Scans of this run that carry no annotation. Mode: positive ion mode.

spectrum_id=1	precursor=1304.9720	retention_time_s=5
mass/charge,rel. int.
701.960,999
703.958,390
683.955,279
702.969,238
1304.964,205
711.956,173
703.872,100
713.968,96
685.947,94
681.957,77
622.023,61
1070.625,58
704.953,55
701.602,53
582.031,51
711.903,45
1109.440,45
624.662,44
END

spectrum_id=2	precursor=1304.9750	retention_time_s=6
mass/charge,rel. int.
701.958,999
703.956,659
683.955,418
711.957,249
702.966,208
713.947,150
685.956,141
704.957,136
711.842,63
1030.115,61
156.059,59
501.884,58
601.976,58
683.588,52
684.958,50
619.939,46
622.027,43
701.801,41
END

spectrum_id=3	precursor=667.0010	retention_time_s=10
mass/charge,rel. int.
622.028,999
649.988,154
602.025,150
623.025,142
582.008,119
393.972,99
351.966,95
624.037,93
541.999,89
540.011,87
84.961,81
477.982,81
629.019,73
373.980,69
444.850,69
455.986,67
536.297,67
125.984,65
END

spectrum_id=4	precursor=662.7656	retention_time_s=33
mass/charge,rel. int.
274.092,999
204.086,668
189.123,420
167.034,370
292.101,368
126.054,360
270.145,348
197.045,320
186.074,270
144.064,247
377.204,245
179.033,212
168.064,211
196.063,184
189.086,173
275.092,164
151.039,162
256.081,160
END

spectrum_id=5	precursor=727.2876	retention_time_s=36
mass/charge,rel. int.
274.091,999
204.088,357
506.248,283
167.033,247
197.045,217
292.102,212
126.055,196
318.128,194
399.185,188
275.094,182
121.028,174
179.034,161
417.196,145
507.242,139
186.076,129
300.118,123
232.083,114
168.066,112
END

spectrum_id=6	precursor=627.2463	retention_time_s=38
mass/charge,rel. int.
274.092,999
186.075,569
167.033,568
204.087,555
197.044,454
292.102,415
121.028,405
189.086,383
624.029,277
126.055,273
179.034,251
214.071,222
196.059,208
232.082,196
161.090,195
275.093,195
118.085,187
138.055,187
END

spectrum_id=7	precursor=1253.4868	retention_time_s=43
mass/charge,rel. int.
204.087,999
274.091,659
292.101,510
495.181,503
306.166,427
657.231,247
186.076,240
800.338,211
509.245,163
366.137,159
189.087,144
168.065,138
496.182,124
126.054,121
948.324,119
962.398,112
1253.472,110
205.091,97
END

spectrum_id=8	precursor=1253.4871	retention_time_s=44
mass/charge,rel. int.
274.092,999
204.086,978
292.103,801
306.166,610
495.182,550
186.075,413
189.086,341
496.186,301
509.247,256
657.231,239
366.139,225
800.341,203
348.101,198
1253.491,143
275.094,117
168.065,110
126.055,108
256.082,100
END

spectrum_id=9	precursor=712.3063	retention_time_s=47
mass/charge,rel. int.
274.090,999
679.358,738
476.281,513
197.045,410
167.033,308
680.365,251
292.103,242
204.086,232
121.028,214
179.032,203
477.285,188
138.054,188
275.093,167
126.054,141
186.075,138
232.081,137
214.072,136
256.079,129
END

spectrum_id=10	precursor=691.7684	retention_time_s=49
mass/charge,rel. int.
274.092,999
204.086,431
197.043,413
256.080,304
435.208,301
167.034,293
292.102,264
126.056,249
179.033,229
121.029,218
214.074,190
186.075,184
399.189,159
275.093,156
215.053,155
217.117,148
300.120,146
232.081,145
END

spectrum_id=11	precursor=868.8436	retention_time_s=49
mass/charge,rel. int.
274.091,999
292.101,324
789.359,239
204.087,236
573.249,208
555.243,175
197.045,171
603.297,169
167.034,164
790.369,132
275.092,127
179.034,123
138.054,119
232.079,119
217.119,112
121.026,93
293.109,80
256.084,79
END

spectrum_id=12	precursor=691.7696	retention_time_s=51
mass/charge,rel. int.
274.091,999
167.032,395
204.085,337
292.099,297
197.044,296
435.206,268
186.077,236
275.093,226
201.123,218
256.079,204
217.119,175
179.034,170
168.065,156
121.027,152
214.071,146
495.174,144
196.058,140
219.133,130
END

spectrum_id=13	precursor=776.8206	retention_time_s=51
mass/charge,rel. int.
274.092,999
204.086,283
292.100,247
605.313,240
256.081,222
179.034,200
186.076,199
197.043,185
167.034,176
606.317,173
196.059,171
275.094,169
516.264,161
399.183,137
121.028,111
126.054,110
498.259,105
417.196,95
END

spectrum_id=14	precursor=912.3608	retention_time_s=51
mass/charge,rel. int.
274.092,999
292.102,519
876.390,410
660.276,272
204.087,214
167.034,198
256.081,188
642.272,158
603.299,151
275.094,146
217.118,130
877.397,118
197.045,113
232.081,110
186.075,104
179.035,101
293.107,92
121.029,91
END

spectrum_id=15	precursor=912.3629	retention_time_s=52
mass/charge,rel. int.
274.093,999
876.391,330
292.101,277
204.086,244
660.283,186
197.045,170
275.094,162
167.033,159
217.119,107
256.082,106
877.403,105
603.297,95
661.288,79
179.033,77
293.105,76
215.056,71
186.075,71
643.274,70
END

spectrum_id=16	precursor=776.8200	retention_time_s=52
mass/charge,rel. int.
274.091,999
292.103,333
605.313,299
516.265,232
197.044,229
417.197,209
256.081,198
167.035,197
498.252,162
126.055,160
606.316,143
204.087,140
399.184,133
316.151,127
275.092,122
121.029,103
232.079,99
179.032,96
END

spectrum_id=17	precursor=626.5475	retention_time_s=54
mass/charge,rel. int.
623.033,999
624.030,582
274.092,215
197.044,213
138.056,199
625.035,193
541.009,166
121.029,143
232.082,142
167.033,141
186.077,138
179.035,118
172.057,107
542.008,107
144.064,99
196.061,99
204.087,99
126.055,98
END

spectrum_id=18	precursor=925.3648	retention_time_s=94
mass/charge,rel. int.
324.136,999
534.275,504
274.092,475
307.111,455
204.086,316
368.125,303
292.102,247
495.183,215
325.140,205
279.117,190
175.087,145
306.164,124
326.137,122
174.059,121
160.043,119
535.277,109
106.064,107
186.076,105
END

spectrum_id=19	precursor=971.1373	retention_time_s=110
mass/charge,rel. int.
622.029,999
350.116,341
106.065,208
192.048,180
174.055,164
160.042,151
623.031,147
351.117,53
333.091,33
211.072,30
END

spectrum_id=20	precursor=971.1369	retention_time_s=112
mass/charge,rel. int.
622.029,999
350.115,259
106.065,235
192.048,200
174.055,166
160.043,160
623.030,128
204.087,67
415.218,46
333.089,45
351.117,39
274.091,38
END

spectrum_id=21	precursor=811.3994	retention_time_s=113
mass/charge,rel. int.
274.091,999
204.087,458
186.076,427
126.054,315
167.033,273
144.065,238
751.433,219
292.100,207
215.138,205
197.044,187
211.144,162
275.094,162
138.054,161
752.438,156
168.065,142
256.080,139
179.034,139
215.054,129
END

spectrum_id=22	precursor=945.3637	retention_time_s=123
mass/charge,rel. int.
160.043,999
350.116,458
462.266,235
480.275,106
191.081,90
351.118,73
161.045,71
463.270,68
498.286,62
337.253,45
162.039,36
END

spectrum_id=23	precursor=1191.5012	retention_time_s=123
mass/charge,rel. int.
462.267,999
480.277,688
498.288,644
463.270,257
481.280,188
499.289,174
516.298,130
337.251,118
1031.589,113
1013.577,105
464.267,81
1111.542,70
1014.583,64
1032.591,52
482.278,51
500.290,47
1112.544,37
1033.591,36
END

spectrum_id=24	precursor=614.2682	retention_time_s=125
mass/charge,rel. int.
462.265,999
337.250,404
463.269,335
480.276,179
338.255,164
319.241,149
227.142,129
126.021,122
208.063,90
464.266,83
481.281,76
209.132,65
199.149,61
352.159,58
498.286,57
159.116,56
211.148,42
241.193,42
END

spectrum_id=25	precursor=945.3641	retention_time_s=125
mass/charge,rel. int.
480.277,999
160.043,910
462.266,882
463.272,323
351.229,271
337.253,264
126.021,257
476.242,257
333.216,241
481.279,227
350.117,218
191.083,208
369.246,185
209.133,166
863.522,164
478.255,159
430.220,157
319.240,143
END

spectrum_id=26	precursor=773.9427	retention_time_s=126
mass/charge,rel. int.
480.276,999
462.266,521
126.022,449
481.280,298
337.251,233
355.262,168
463.269,142
498.286,117
482.278,82
338.256,59
319.240,56
464.268,52
161.132,47
159.117,45
476.246,41
499.289,38
208.064,38
356.265,35
END

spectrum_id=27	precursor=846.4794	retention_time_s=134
mass/charge,rel. int.
462.266,999
480.276,313
463.269,299
337.251,248
267.174,112
498.286,108
331.190,87
464.268,86
338.254,78
481.278,73
319.242,61
126.021,41
482.274,39
499.288,34
516.295,34
227.143,34
END

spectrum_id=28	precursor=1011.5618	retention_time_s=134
mass/charge,rel. int.
462.266,999
480.276,442
463.269,287
498.287,256
337.253,216
481.280,116
464.269,91
499.290,70
516.295,59
338.255,58
497.184,52
478.261,49
496.270,42
517.300,40
479.266,37
353.246,36
253.135,32
465.266,31
END

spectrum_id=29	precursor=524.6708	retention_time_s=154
mass/charge,rel. int.
160.043,999
106.064,405
333.090,381
114.037,340
259.071,247
201.065,197
173.070,116
213.065,110
191.081,109
217.064,97
241.058,91
208.109,84
163.086,73
161.045,72
287.083,68
334.094,68
165.090,67
146.062,63
END

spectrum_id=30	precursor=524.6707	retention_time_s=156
mass/charge,rel. int.
160.043,999
106.066,402
333.089,319
259.070,274
201.066,231
114.036,195
173.070,139
163.087,126
146.060,109
217.065,89
334.093,77
208.106,71
213.064,71
260.071,69
191.083,67
279.112,67
165.091,66
161.046,65
END

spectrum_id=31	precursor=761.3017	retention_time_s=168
mass/charge,rel. int.
475.169,999
299.139,681
184.074,327
476.174,292
300.141,242
301.158,108
241.131,105
457.156,89
413.299,47
475.076,46
458.163,45
271.143,42
224.105,40
297.122,36
242.132,34
577.525,32
311.185,31
741.255,31
END

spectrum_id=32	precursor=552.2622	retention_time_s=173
mass/charge,rel. int.
197.081,999
151.079,225
119.089,205
126.021,191
184.073,173
427.249,143
201.167,130
169.090,127
205.089,127
221.116,123
235.097,123
267.135,123
154.077,116
104.110,114
107.087,112
135.117,112
161.093,112
177.088,112
END

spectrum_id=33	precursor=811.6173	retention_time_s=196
mass/charge,rel. int.
494.324,999
184.073,785
495.327,272
104.107,236
476.314,105
496.328,61
185.076,59
477.312,32
END

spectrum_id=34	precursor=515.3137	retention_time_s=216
mass/charge,rel. int.
459.247,999
104.107,404
313.273,285
146.982,248
460.251,110
314.277,47
478.330,46
415.221,36
216.977,31
END

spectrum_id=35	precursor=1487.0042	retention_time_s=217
mass/charge,rel. int.
496.340,999
991.671,490
497.343,271
992.674,253
184.074,108
104.107,107
993.679,69
498.346,45
478.329,41
599.439,38
END

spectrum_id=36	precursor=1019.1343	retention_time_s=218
mass/charge,rel. int.
184.073,999
496.340,865
104.107,383
522.354,265
518.319,224
497.340,205
519.322,175
459.249,134
520.328,133
460.249,118
523.357,79
185.077,67
478.331,49
461.252,40
498.343,40
1019.135,35
654.362,34
198.090,34
END

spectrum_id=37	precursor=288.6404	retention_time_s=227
mass/charge,rel. int.
256.003,999
184.074,832
214.940,615
237.992,485
196.931,456
188.922,443
104.107,408
216.979,355
167.024,316
274.012,301
232.952,299
270.966,299
190.966,276
124.999,247
252.954,236
240.097,232
149.013,217
170.911,190
END

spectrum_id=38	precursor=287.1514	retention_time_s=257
mass/charge,rel. int.
180.080,999
181.086,296
268.298,274
198.114,250
182.098,90
195.090,86
183.101,69
211.970,57
197.195,56
271.122,56
213.962,55
205.943,53
106.064,52
195.944,52
97.081,50
180.922,50
190.963,50
161.112,49
END

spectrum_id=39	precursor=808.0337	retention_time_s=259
mass/charge,rel. int.
487.277,999
546.349,978
104.107,631
547.358,292
488.282,263
184.073,246
524.367,123
548.355,116
341.304,102
146.981,84
105.109,65
86.100,63
538.384,55
543.852,54
525.365,44
547.277,43
506.346,38
342.307,37
END

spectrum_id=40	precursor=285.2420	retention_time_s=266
mass/charge,rel. int.
180.081,999
181.087,250
182.095,117
268.299,114
198.111,111
190.967,108
274.171,105
167.068,92
172.957,92
139.049,89
237.045,86
211.064,83
197.098,75
END

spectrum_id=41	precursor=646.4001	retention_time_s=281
mass/charge,rel. int.
469.364,999
470.367,368
199.022,141
646.399,66
471.370,65
165.092,34
END

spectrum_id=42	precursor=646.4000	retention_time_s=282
mass/charge,rel. int.
469.365,999
470.367,348
199.022,131
646.398,63
471.368,49
END

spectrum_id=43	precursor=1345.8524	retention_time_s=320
mass/charge,rel. int.
366.138,999
204.086,831
186.074,346
367.145,199
205.087,186
138.056,144
187.083,117
781.551,80
144.063,76
656.629,73
222.100,71
780.552,70
806.554,68
330.112,62
657.617,59
84.048,56
282.286,50
758.560,50
END

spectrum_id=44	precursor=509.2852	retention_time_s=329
mass/charge,rel. int.
509.286,999
159.116,161
236.236,159
107.084,156
264.266,121
252.265,114
257.077,104
184.075,102
264.097,92
294.237,92
379.166,90
230.015,85
374.213,85
91.054,80
105.115,80
293.145,78
201.165,76
152.077,73
END

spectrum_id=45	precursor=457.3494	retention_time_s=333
mass/charge,rel. int.
457.350,999
207.081,57
209.158,53
150.138,50
217.203,49
219.096,49
353.972,47
163.074,46
297.076,46
159.088,43
148.003,42
322.156,42
401.295,42
113.004,41
256.942,41
244.047,38
175.149,37
355.190,37
END

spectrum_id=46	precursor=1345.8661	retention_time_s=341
mass/charge,rel. int.
366.139,999
204.087,769
186.077,325
367.143,179
168.064,119
205.088,71
368.143,58
780.537,58
781.585,55
144.064,49
638.635,46
185.064,45
204.046,44
1313.635,44
123.117,42
138.057,42
126.053,41
187.083,35
END

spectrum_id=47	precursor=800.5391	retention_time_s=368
mass/charge,rel. int.
184.073,999
146.981,190
617.456,110
185.076,79
798.578,66
619.470,65
737.483,62
591.529,60
797.582,50
104.105,47
741.449,41
186.080,39
738.468,39
621.477,38
109.105,37
151.152,37
613.501,36
614.484,34
END

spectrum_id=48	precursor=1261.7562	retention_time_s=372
mass/charge,rel. int.
366.139,999
204.086,824
186.076,414
367.142,200
168.067,99
205.090,88
138.054,65
144.067,57
572.525,54
126.056,39
368.143,35
187.079,33
573.524,31
END

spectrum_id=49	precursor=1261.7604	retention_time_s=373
mass/charge,rel. int.
366.139,999
204.087,731
186.076,314
367.142,157
572.525,60
144.066,54
138.056,52
205.091,48
126.055,44
187.079,37
168.066,35
554.514,33
368.141,31
END

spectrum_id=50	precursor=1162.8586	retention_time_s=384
mass/charge,rel. int.
782.566,999
184.073,682
783.570,402
723.487,328
146.981,221
599.501,168
724.492,140
760.581,137
784.578,110
721.484,107
577.521,98
780.549,98
600.494,88
808.578,88
761.577,81
601.526,74
185.078,73
809.595,69
END

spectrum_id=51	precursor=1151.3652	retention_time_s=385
mass/charge,rel. int.
184.073,999
782.567,329
146.981,223
760.584,210
783.573,190
723.491,160
185.074,122
761.583,82
724.504,77
599.501,74
758.567,73
756.547,70
757.552,64
785.571,64
762.596,54
86.098,52
184.037,49
697.479,49
END

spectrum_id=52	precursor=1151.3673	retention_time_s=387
mass/charge,rel. int.
184.073,999
782.564,380
146.983,251
783.570,233
760.584,219
185.075,128
756.552,123
599.501,121
761.590,105
723.493,90
757.558,68
164.991,65
784.573,63
780.565,59
724.493,56
86.097,50
762.593,46
759.569,45
END

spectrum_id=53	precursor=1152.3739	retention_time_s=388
mass/charge,rel. int.
184.074,999
782.565,322
760.583,221
146.981,211
723.487,116
783.566,105
761.582,98
756.552,95
784.577,85
724.499,81
600.504,77
185.075,67
757.544,53
758.571,50
198.086,46
578.523,45
721.482,43
601.504,41
END

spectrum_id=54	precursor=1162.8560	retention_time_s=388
mass/charge,rel. int.
782.565,999
184.073,865
783.571,397
146.983,314
723.492,272
599.503,240
784.579,171
784.534,135
724.496,121
780.545,112
760.586,102
198.091,96
164.992,85
600.510,70
756.554,65
782.441,65
761.593,63
806.558,61
END

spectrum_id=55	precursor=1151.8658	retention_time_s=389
mass/charge,rel. int.
184.073,999
782.565,372
760.584,274
146.983,205
761.587,191
783.568,156
599.495,141
185.076,130
723.494,122
756.558,104
780.551,88
784.571,81
724.495,68
601.501,46
164.991,41
809.598,39
575.488,35
577.523,34
END

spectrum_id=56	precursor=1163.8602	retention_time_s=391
mass/charge,rel. int.
782.566,999
184.074,599
146.981,436
783.567,427
723.489,354
599.501,348
724.494,167
600.492,156
784.579,149
760.587,140
780.544,128
577.521,127
198.088,111
749.490,87
806.555,85
761.585,79
786.577,78
467.259,68
END

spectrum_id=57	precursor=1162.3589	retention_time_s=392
mass/charge,rel. int.
782.566,999
184.073,625
146.981,416
723.492,352
783.570,294
600.508,176
780.554,173
760.579,134
86.099,132
599.502,132
724.490,131
784.570,119
808.574,103
782.395,80
164.997,79
198.090,76
782.346,75
577.520,71
END

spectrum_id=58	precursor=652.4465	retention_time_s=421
mass/charge,rel. int.
218.154,999
435.299,734
436.305,341
219.156,264
184.073,68
218.095,47
435.191,47
437.309,46
282.283,38
178.124,37
264.262,35
END

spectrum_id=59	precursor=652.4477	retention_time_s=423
mass/charge,rel. int.
218.154,999
435.300,677
219.160,261
436.305,189
178.120,111
311.294,79
264.262,78
220.154,76
218.125,73
312.261,69
225.236,59
188.105,56
264.223,56
379.244,56
632.622,52
377.238,51
437.309,44
184.073,39
END

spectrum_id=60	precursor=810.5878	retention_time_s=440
mass/charge,rel. int.
184.074,999
146.980,216
808.574,149
627.540,98
185.075,92
164.993,83
625.515,83
624.494,82
740.557,76
626.521,67
294.688,65
807.567,58
700.726,56
627.487,55
250.254,54
768.261,54
95.087,52
640.484,52
END

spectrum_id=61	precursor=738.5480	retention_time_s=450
mass/charge,rel. int.
738.545,999
184.073,358
185.076,195
165.079,62
599.511,60
553.009,59
208.143,57
177.117,54
609.369,54
125.004,52
388.251,52
558.647,52
398.245,50
175.137,49
307.228,49
367.210,49
559.488,44
186.079,41
END

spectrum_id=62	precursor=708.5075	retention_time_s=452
mass/charge,rel. int.
184.074,999
495.266,965
607.393,955
551.327,754
663.453,597
552.330,442
496.268,336
608.390,326
439.201,306
185.077,263
664.452,243
665.451,183
553.336,151
497.271,139
440.206,127
621.411,88
86.095,82
609.406,80
END

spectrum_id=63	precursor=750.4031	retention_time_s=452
mass/charge,rel. int.
709.381,999
184.075,536
711.383,429
710.381,307
712.387,221
146.981,189
693.360,116
709.309,116
711.286,103
571.471,97
713.381,97
710.224,88
569.454,86
185.077,84
694.347,80
117.092,78
387.247,78
271.208,74
END

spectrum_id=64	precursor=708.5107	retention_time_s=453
mass/charge,rel. int.
551.327,999
184.074,740
607.387,700
495.266,670
663.451,467
552.329,343
664.456,323
608.396,318
439.205,317
496.258,137
185.077,114
553.316,84
440.204,74
609.402,67
607.283,62
554.323,61
665.455,60
439.264,58
END

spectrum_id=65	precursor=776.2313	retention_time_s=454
mass/charge,rel. int.
355.068,999
299.060,536
359.028,528
184.073,460
223.063,361
371.098,289
356.071,288
167.053,223
429.088,218
341.019,201
357.068,180
300.061,175
373.083,149
281.050,143
285.010,136
415.032,129
303.020,128
430.089,120
END

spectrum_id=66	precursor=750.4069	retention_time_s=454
mass/charge,rel. int.
709.377,999
711.379,659
710.382,565
184.073,418
712.383,216
146.982,213
185.076,125
710.303,93
549.489,84
209.083,78
520.333,71
237.223,69
97.050,67
123.119,67
133.091,67
273.167,67
590.013,65
86.097,64
END

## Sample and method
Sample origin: Mus musculus
Instrument: impact
Genotype: ApoE knockout
Material: feces
Title: ApoE-Knockout Mice Hypoxia Antibiotics
Keywords: Fecal, Mouse, Hypoxia
